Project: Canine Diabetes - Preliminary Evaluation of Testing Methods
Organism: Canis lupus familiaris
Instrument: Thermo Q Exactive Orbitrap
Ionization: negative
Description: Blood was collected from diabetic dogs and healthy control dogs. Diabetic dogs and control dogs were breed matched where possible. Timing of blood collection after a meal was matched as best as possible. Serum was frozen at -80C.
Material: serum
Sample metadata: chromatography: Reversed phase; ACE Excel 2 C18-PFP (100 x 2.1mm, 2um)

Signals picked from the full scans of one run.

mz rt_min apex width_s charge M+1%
834.5872 12.96 7.6e4 2 1 54
89.0240 12.96 1.3e5 13 - -
632.3181 12.97 4.7e5 3 1 36
554.3020 12.97 3.3e5 3 1 31
636.2611 12.97 2.1e5 3 1 41
504.3048 12.97 9.6e4 2 - -
579.3055 12.98 8.5e4 3 - -
92.0250 12.98 1.3e5 14 - -
656.3183 12.99 4.0e5 3 1 32
295.1550 12.99 3.2e5 2 1 18
309.2071 12.99 3.0e5 2 1 17
660.2613 12.99 1.7e5 3 1 46
580.2995 12.99 9.8e4 3 - -
578.3021 12.99 2.7e5 3 - -
163.8974 13.00 5.6e5 39 - -
612.3305 13.00 1.4e5 2 1 36
119.9075 13.00 4.1e5 38 - -
121.9047 13.00 1.6e5 34 - -
293.2121 13.01 1.0e5 2 1 18
544.2656 13.03 3.4e5 2 1 29
576.2034 13.03 1.5e5 2 1 42
135.8948 13.03 1.1e5 24 - -
136.8916 13.04 3.0e5 23 - -
524.2780 13.04 2.3e5 2 1 31
194.9057 13.04 9.9e4 6 - -
146.9659 13.04 9.5e4 4 - -
160.9354 13.04 3.0e5 23 - -
568.2654 13.04 2.0e5 2 1 27
526.3152 13.05 4.5e5 3 1 26
600.2034 13.05 1.1e5 2 1 36
119.9470 13.05 8.8e4 5 - -
852.5760 13.06 1.9e5 32 - -
216.8535 13.06 1.2e5 8 - -
153.8686 13.06 1.0e5 35 - -
218.8535 13.06 8.0e4 19 - -
538.3149 13.06 7.9e4 3 1 25
333.2071 13.07 2.7e5 2 1 25
184.9158 13.07 2.7e5 28 - -
112.9986 13.07 1.5e5 24 - -
255.1601 13.07 2.8e5 3 1 17
